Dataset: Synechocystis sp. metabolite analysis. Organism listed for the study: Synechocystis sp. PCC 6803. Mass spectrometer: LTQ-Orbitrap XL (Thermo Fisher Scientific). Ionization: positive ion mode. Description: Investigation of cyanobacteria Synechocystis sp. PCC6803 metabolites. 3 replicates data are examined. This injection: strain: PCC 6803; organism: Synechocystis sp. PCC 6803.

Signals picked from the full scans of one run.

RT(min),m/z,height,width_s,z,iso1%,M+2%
10.78,1253.5318,4.3e4,14,1,90,-
10.78,659.2506,3.8e4,18,-,-,-
10.78,1121.7326,3.2e4,27,-,-,-
10.83,415.4483,1.5e5,90,-,-,-
10.83,1132.7386,1.1e5,14,1,63,-
10.83,152.0550,1.1e5,15,-,-,-
10.83,618.2633,1.1e5,20,1,19,-
10.83,260.1492,8.0e4,21,-,-,-
10.83,534.9359,6.3e4,27,-,-,-
10.83,261.1596,6.2e4,30,-,-,-
10.83,1362.8368,5.7e4,29,-,-,-
10.83,421.0950,5.6e4,18,-,-,-
10.83,380.1078,3.3e4,17,-,-,-
10.87,261.1384,1.7e5,14,-,-,-
10.87,242.1386,1.6e5,26,1,18,-
10.87,586.6348,1.0e5,122,3,95,-
10.87,272.1239,8.8e4,15,-,-,-
10.87,378.0440,6.8e4,51,-,-,-
10.87,342.0245,3.5e4,15,-,-,-
10.91,1309.0587,5.9e4,10,1,68,-
10.91,362.9983,3.9e4,19,-,-,-
10.95,827.3276,6.6e4,12,-,-,-
10.99,202.1801,2.4e5,20,1,10,-
10.99,284.0906,2.2e5,17,-,-,-
10.99,641.2177,1.3e5,17,1,26,-
10.99,284.1150,9.0e4,15,-,-,-
10.99,281.1131,8.6e4,20,-,-,-
10.99,284.1227,8.0e4,15,-,-,-
10.99,284.0808,7.8e4,17,-,-,-
10.99,284.0752,7.2e4,13,-,-,-
10.99,1142.5894,5.9e4,20,1,82,-
10.99,284.0733,5.7e4,12,-,-,-
10.99,284.0669,5.4e4,10,-,-,-
10.99,284.0771,4.7e4,13,-,-,-
10.99,284.1289,4.3e4,15,-,-,-
10.99,221.0920,4.2e4,12,-,-,-
10.99,270.0972,3.8e4,15,-,-,-
10.99,284.1322,3.7e4,10,-,-,-
10.99,1309.7274,3.7e4,26,-,-,-
10.99,262.1186,3.2e4,12,-,-,-
11.03,892.3725,2.4e5,17,1,46,13
11.03,850.2824,2.2e5,10,1,33,-
11.03,1133.3744,1.9e5,10,1,46,10
11.03,1093.5064,1.1e5,15,2,117,-
11.03,589.1724,9.6e4,18,1,19,-
11.03,1416.4663,8.7e4,10,1,77,-
11.03,1384.7881,8.3e4,15,1,77,27
11.03,153.0537,6.1e4,15,-,-,-
11.03,924.3099,3.8e4,10,-,-,-
11.03,1155.3562,3.7e4,12,-,-,-
11.08,284.1092,1.2e5,12,1,25,-
11.08,535.2699,6.5e4,23,-,-,-
11.08,1309.3927,4.4e4,28,1,29,-
11.08,682.2049,3.2e4,15,-,-,-
11.12,237.0869,1.1e5,19,-,-,-
11.12,215.1390,3.8e4,19,-,-,-
11.16,1128.5732,6.0e4,17,1,57,-
11.16,393.6456,5.2e4,35,-,-,-
11.16,386.0506,3.4e4,16,-,-,-
11.21,198.0621,9.2e4,105,-,-,-
11.21,235.1744,6.0e4,43,-,-,-
11.26,180.0325,1.1e5,27,-,-,-
11.26,416.1396,9.7e4,40,1,16,-
11.26,1219.3095,7.5e4,40,-,-,-
11.26,1156.5686,5.4e4,18,1,45,-
11.26,1226.8197,5.1e4,43,-,-,-
11.26,942.5275,4.8e4,24,1,43,-
11.26,810.3724,3.9e4,36,-,-,-
11.26,246.0905,3.7e4,27,-,-,-
11.26,384.0892,3.4e4,13,-,-,-
11.26,858.4757,3.2e4,26,-,-,-
11.31,688.3021,1.3e5,19,1,30,-
11.31,393.1439,1.1e5,49,-,-,-
11.31,551.8531,8.5e4,88,-,-,-
11.31,214.0570,8.3e4,88,-,-,-
11.31,894.4062,6.7e4,45,1,35,-
11.31,562.8376,4.7e4,120,-,-,-
11.31,157.1335,4.5e4,25,-,-,-
11.31,710.2842,3.7e4,16,-,-,-
11.31,182.1288,3.6e4,25,-,-,-
11.31,822.9097,3.6e4,19,-,-,-
11.31,1196.6978,3.4e4,22,-,-,-
11.31,1227.3211,3.3e4,51,-,-,-
11.37,852.7326,1.6e5,23,2,68,-
11.37,852.4818,8.7e4,19,2,162,-
11.37,189.4408,8.7e4,28,-,-,-
11.37,189.4966,5.9e4,23,-,-,-
11.37,862.2192,5.0e4,23,2,68,-
11.37,1149.6241,4.3e4,19,-,-,-
11.37,1195.3603,3.4e4,26,3,172,-
11.37,1143.6338,3.2e4,31,3,169,-
11.37,277.0851,3.2e4,25,-,-,-
11.42,212.0917,2.3e5,16,-,-,-
11.42,189.3851,9.3e4,26,-,-,-
11.42,421.0950,9.1e4,37,1,16,-
11.42,316.1978,5.7e4,19,-,-,-
11.42,189.3294,4.4e4,23,-,-,-
11.48,519.1795,1.7e5,23,1,26,-
11.48,1217.8047,1.1e5,205,-,-,-
11.48,1132.7386,9.2e4,60,-,-,-
11.48,1360.7596,7.6e4,264,-,-,-
11.48,172.1444,6.9e4,16,-,-,-
11.48,294.2637,6.9e4,287,-,-,-
11.48,894.9074,6.3e4,37,-,-,-
11.48,607.2648,6.2e4,202,1,32,49
11.48,614.2766,4.7e4,16,-,-,-
11.48,1232.3222,4.2e4,48,1,60,-
11.48,249.1023,3.4e4,16,-,-,-
11.48,1714.9471,3.2e4,19,2,145,-
11.53,189.1234,2.1e5,29,1,10,-
11.53,418.0041,1.6e5,23,-,-,-
11.53,235.1846,1.1e5,27,-,-,-
11.53,213.1233,1.1e5,19,-,-,-
11.53,235.1752,8.9e4,58,-,-,-
11.53,822.4085,8.4e4,83,-,-,-
11.53,1100.5421,7.6e4,19,1,69,-
11.53,344.0909,7.5e4,23,-,-,-
11.53,221.0920,6.4e4,16,-,-,-
11.53,810.4420,6.3e4,102,2,86,-
11.53,1219.7798,5.7e4,13,-,-,-
11.53,810.3771,5.2e4,36,2,97,-
11.53,810.4528,5.0e4,120,-,-,-
11.53,886.5007,4.6e4,25,1,49,-
11.53,376.0469,4.6e4,74,-,-,-
11.53,378.0239,4.5e4,40,-,-,-
11.53,376.0274,4.2e4,67,-,-,-
11.53,516.1923,4.2e4,19,-,-,-
11.53,1030.4316,3.9e4,19,-,-,-
11.53,609.3004,3.6e4,82,-,-,-
11.53,279.1338,3.5e4,23,-,-,-
11.53,216.0492,3.3e4,40,-,-,-
11.53,1058.5097,3.2e4,23,2,149,-
11.53,378.0269,3.1e4,16,-,-,-
11.58,420.0197,9.6e4,19,-,-,-
11.58,856.4903,4.0e4,19,-,-,-
11.58,486.1817,3.5e4,19,-,-,-
11.58,340.0630,3.3e4,19,-,-,-
11.58,732.3287,3.3e4,22,-,-,-
11.64,182.0672,6.8e4,45,-,-,-
11.64,1142.5528,4.3e4,25,1,72,-
11.64,184.1120,4.0e4,114,-,-,-
11.64,369.1026,3.8e4,55,-,-,-
11.69,338.0572,1.8e5,23,-,-,-
11.69,246.0971,3.4e4,15,-,-,-
11.74,1086.5266,9.2e4,17,1,44,-
11.74,279.1086,4.2e4,19,-,-,-
11.74,1114.5516,3.8e4,26,-,-,-
11.79,187.1077,9.3e4,17,-,-,-
11.79,949.4618,8.0e4,11,2,78,-
11.79,235.1861,6.7e4,51,-,-,-
11.79,150.0583,6.4e4,17,-,-,-
11.79,280.0980,6.3e4,14,-,-,-
11.79,182.9851,6.2e4,208,-,-,-
11.79,490.2658,6.1e4,17,-,-,-
11.79,301.0827,5.5e4,17,-,-,-
11.79,557.1946,4.5e4,11,-,-,-
11.79,336.0416,4.1e4,23,-,-,-
11.79,580.1871,3.8e4,20,-,-,-
11.79,332.1815,3.8e4,20,-,-,-
11.79,183.0782,3.5e4,17,-,-,-
11.83,525.2224,1.5e5,14,1,26,-
11.83,1719.9513,1.3e5,22,2,178,-
11.83,247.1400,9.8e4,14,-,-,-
11.83,247.1180,7.4e4,14,-,-,-
11.83,247.1160,7.1e4,14,-,-,-
11.83,182.0852,7.1e4,19,-,-,-
11.83,182.0883,6.4e4,14,-,-,-
11.83,182.0748,5.1e4,17,-,-,-
11.83,1282.7705,5.0e4,17,1,104,-
11.83,378.0436,4.9e4,83,-,-,-
11.83,550.1766,4.8e4,23,-,-,-
11.83,391.1611,4.0e4,14,-,-,-
11.83,584.1790,3.5e4,14,-,-,-
11.83,373.1254,3.2e4,14,-,-,-
11.87,493.2503,1.9e5,14,1,20,-
11.87,248.1260,1.6e5,14,-,-,-
11.87,933.4758,1.2e5,19,2,97,-
11.87,1146.9701,1.2e5,29,3,219,-
11.87,269.1106,9.3e4,16,-,-,-
11.87,1347.8179,8.4e4,14,1,68,23
11.87,233.1496,7.0e4,19,-,-,-
11.87,182.0674,6.5e4,46,-,-,-
11.87,855.4025,4.7e4,14,-,-,-
11.87,230.1022,4.2e4,14,-,-,-
11.87,645.2349,3.3e4,16,-,-,-
11.92,247.1338,2.0e5,16,1,11,-
11.92,446.1801,1.5e5,14,-,-,-
11.92,182.0779,1.4e5,11,-,-,-
11.92,381.1324,6.6e4,14,-,-,-
11.92,247.1420,5.5e4,16,-,-,-
11.92,1219.8101,3.2e4,22,-,-,-
11.97,184.1444,8.6e4,26,-,-,-
11.97,909.9405,6.7e4,14,2,80,-
11.97,222.0406,6.0e4,14,-,-,-
11.97,215.0315,5.3e4,55,-,-,-
11.97,262.0920,4.3e4,15,-,-,-
11.97,411.7047,3.6e4,18,-,-,-
12.01,244.0485,5.6e4,58,-,-,-
12.01,810.8815,4.4e4,48,2,50,-
12.07,902.4451,6.3e4,18,2,119,-
